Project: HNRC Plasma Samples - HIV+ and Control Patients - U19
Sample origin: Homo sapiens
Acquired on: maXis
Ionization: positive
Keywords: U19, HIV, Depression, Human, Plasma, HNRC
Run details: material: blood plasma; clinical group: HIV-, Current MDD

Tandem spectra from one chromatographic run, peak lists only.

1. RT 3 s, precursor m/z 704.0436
84.082,57 602.034,111 603.030,41 622.057,49 644.009,1000 645.008,94 685.974,46

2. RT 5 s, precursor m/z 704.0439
602.014,99 622.020,71 644.010,1000 645.021,211 646.020,45 677.981,45

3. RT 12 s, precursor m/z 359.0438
132.004,247 134.019,42 138.055,49 146.020,96 160.036,53 175.047,58 178.010,50 199.991,372 204.025,249 226.006,93 243.033,84 255.033,189 257.050,114 269.050,1000 270.053,80 283.029,58 287.060,64 301.040,375 302.042,48 315.051,86 359.043,610

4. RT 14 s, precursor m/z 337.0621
132.004,461 138.053,160 146.019,434 160.034,73 175.047,182 178.010,270 189.062,100 203.042,41 203.077,380 204.025,766 205.028,50 217.057,76 221.051,117 221.088,81 231.057,42 233.051,260 235.067,102 247.068,82 261.046,91 279.056,615 280.059,55 337.063,1000

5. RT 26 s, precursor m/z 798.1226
160.077,1000 161.080,140 175.057,48 177.102,138 622.031,179 644.017,82 705.980,48

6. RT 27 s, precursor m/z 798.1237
160.076,1000 161.081,165 177.103,154 622.030,151

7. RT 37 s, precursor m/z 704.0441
84.084,76 84.961,46 602.024,83 644.009,1000 645.017,156 646.011,41

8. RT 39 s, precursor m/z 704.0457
84.081,46 602.020,216 622.015,60 644.010,1000 645.013,128

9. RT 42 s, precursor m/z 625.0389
477.989,52 540.006,129 558.017,41 622.029,1000 623.031,190

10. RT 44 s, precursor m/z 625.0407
477.990,53 540.006,125 622.029,1000 623.032,187

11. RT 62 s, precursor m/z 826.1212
188.071,345 205.098,119 622.031,1000 623.032,159 624.031,41

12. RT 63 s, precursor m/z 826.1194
188.071,394 189.074,45 205.097,122 622.029,1000 623.032,181

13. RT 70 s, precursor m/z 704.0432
84.082,84 602.017,120 622.030,97 644.010,1000 645.012,127 685.980,63

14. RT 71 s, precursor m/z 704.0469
84.083,47 115.038,44 602.028,123 622.035,59 644.011,1000 645.012,102 685.977,42

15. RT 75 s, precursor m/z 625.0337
477.990,55 540.007,132 558.017,46 622.029,1000 623.032,193

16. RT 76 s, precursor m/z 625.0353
477.990,41 540.006,112 622.029,1000 623.031,195

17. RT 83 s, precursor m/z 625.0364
477.990,52 540.007,132 558.017,49 622.029,1000 623.032,196

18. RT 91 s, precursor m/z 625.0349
477.989,46 540.007,120 622.029,1000 623.032,183

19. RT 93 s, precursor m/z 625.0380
477.990,44 540.006,118 622.029,1000 623.032,184

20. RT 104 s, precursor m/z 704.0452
602.013,74 622.035,45 644.011,1000 645.018,105 646.028,79 685.979,44

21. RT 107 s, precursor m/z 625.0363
477.989,48 540.007,125 622.029,1000 623.032,194

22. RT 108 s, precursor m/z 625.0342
477.990,44 540.006,117 558.017,41 622.029,1000 623.032,189

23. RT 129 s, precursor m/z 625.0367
477.990,45 540.006,125 622.029,1000 623.032,186

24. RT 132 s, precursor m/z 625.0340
477.990,53 540.007,127 558.016,44 622.029,1000 623.032,196

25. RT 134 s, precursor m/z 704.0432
84.084,74 602.027,95 644.011,1000 645.017,118 665.972,46

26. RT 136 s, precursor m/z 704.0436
84.080,53 602.020,73 603.026,52 622.044,69 644.007,1000 645.007,192 645.995,56

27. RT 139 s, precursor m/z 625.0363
477.990,46 540.006,121 558.017,40 622.029,1000 623.032,193

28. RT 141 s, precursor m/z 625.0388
477.990,48 540.006,129 622.029,1000 623.032,195

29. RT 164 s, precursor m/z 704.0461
84.082,41 86.096,65 602.020,157 622.042,56 644.009,1000 645.020,165

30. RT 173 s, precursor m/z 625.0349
477.989,43 540.006,123 622.028,1000 623.031,190

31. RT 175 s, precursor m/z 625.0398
477.989,46 540.006,117 558.017,43 622.029,1000 623.031,189

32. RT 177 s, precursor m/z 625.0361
477.990,48 540.006,121 622.029,1000 623.032,198

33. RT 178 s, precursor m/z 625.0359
477.990,46 540.006,124 558.017,41 622.029,1000 623.032,198

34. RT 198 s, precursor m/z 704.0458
602.018,94 622.032,54 644.010,1000 645.010,207

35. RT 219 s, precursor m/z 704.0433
602.025,72 622.041,53 644.009,1000 645.018,150

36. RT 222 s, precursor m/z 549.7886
110.072,1000 116.073,57 130.064,68 158.094,70 159.092,487 165.079,95 169.077,99 170.061,85 175.121,260 195.087,122 199.071,65 246.109,89 251.133,62 271.175,143 296.152,419 297.156,85 306.122,59 316.135,67 324.141,101 435.179,61 470.223,58 549.788,229

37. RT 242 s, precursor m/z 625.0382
477.990,51 540.007,124 558.017,41 622.029,1000 623.032,191

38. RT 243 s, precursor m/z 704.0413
602.028,132 622.024,66 644.007,1000 645.012,131

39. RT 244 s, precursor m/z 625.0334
477.990,44 540.006,114 558.017,40 622.029,1000 623.031,196

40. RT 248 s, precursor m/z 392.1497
150.029,397 178.062,1000 179.062,193 196.071,178 392.150,372

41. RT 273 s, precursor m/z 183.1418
84.960,87 104.049,64 105.059,115 112.009,103 127.021,82 129.012,44 140.026,1000 150.974,79 176.985,51

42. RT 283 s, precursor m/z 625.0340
477.990,49 540.006,117 622.029,1000 623.031,199

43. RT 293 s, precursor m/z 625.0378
477.991,51 540.007,131 558.016,40 622.029,1000 623.031,179

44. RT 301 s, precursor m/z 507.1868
136.923,334 154.935,135 158.904,116 172.943,217 190.952,133 195.958,304 213.970,198 214.983,69 253.194,77 271.209,76 343.136,146 346.169,67 361.150,66 363.181,166 407.121,277 425.129,399 426.122,66 443.145,1000 444.143,304 445.141,90 461.148,115 465.124,148

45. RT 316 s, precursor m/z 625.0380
477.990,43 540.006,110 622.029,1000 623.032,191

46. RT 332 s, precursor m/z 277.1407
171.033,61 173.050,143 201.048,1000 202.049,98 219.057,649 220.062,55 233.134,56 277.142,113

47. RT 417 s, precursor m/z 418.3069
90.056,102 132.077,1000 133.080,40 418.307,111

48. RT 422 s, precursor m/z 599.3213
155.010,181 247.245,43 335.077,44 339.290,1000 340.295,221 341.295,40

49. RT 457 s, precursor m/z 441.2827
85.065,51 102.093,77 119.084,47 123.119,67 176.994,62 283.264,693 284.268,120 300.294,184 301.296,52 340.322,1000 341.327,190 439.224,163 441.284,217

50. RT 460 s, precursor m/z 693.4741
80.951,36 693.478,1000

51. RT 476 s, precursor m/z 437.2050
95.088,62 124.937,82 155.007,114 437.205,1000

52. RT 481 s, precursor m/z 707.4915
272.148,32 557.184,34 622.037,29 707.491,1000

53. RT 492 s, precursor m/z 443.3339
81.072,27 109.103,47 133.104,45 176.992,30 441.239,126 443.334,1000

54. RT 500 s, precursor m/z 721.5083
720.458,26 721.508,1000

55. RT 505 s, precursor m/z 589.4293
558.028,15 587.426,13 589.429,1000

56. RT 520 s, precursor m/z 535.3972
95.088,70 111.115,60 133.098,57 145.093,54 219.136,58 221.150,71 255.156,117 339.251,1000 340.257,285 349.214,344 421.233,313 483.382,55 499.346,86 533.376,149 535.392,340

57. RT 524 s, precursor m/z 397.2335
325.212,1000 326.214,154 341.210,47 397.233,730

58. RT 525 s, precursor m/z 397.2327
116.994,107 325.213,1000 326.216,208 397.233,516

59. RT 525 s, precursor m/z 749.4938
325.212,105 397.234,1000 398.235,208

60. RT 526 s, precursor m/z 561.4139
174.005,43 243.048,41 281.167,59 325.211,43 337.236,81 338.245,41 339.250,109 397.228,79 525.368,41 543.471,39 559.396,224 561.412,1000

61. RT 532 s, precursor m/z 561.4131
247.164,20 281.174,49 282.175,32 283.185,21 335.233,21 337.233,69 339.253,38 543.398,21 559.129,272 559.341,19 559.408,70 561.412,1000

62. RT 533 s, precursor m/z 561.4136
281.168,53 283.189,47 339.251,135 340.258,45 559.132,1000 559.392,60 561.415,585

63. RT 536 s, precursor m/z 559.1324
179.182,34 223.064,105 225.040,43 225.063,50 281.172,90 287.006,46 301.066,85 337.237,48 339.251,86 357.074,55 423.250,29 557.378,46 559.133,1000
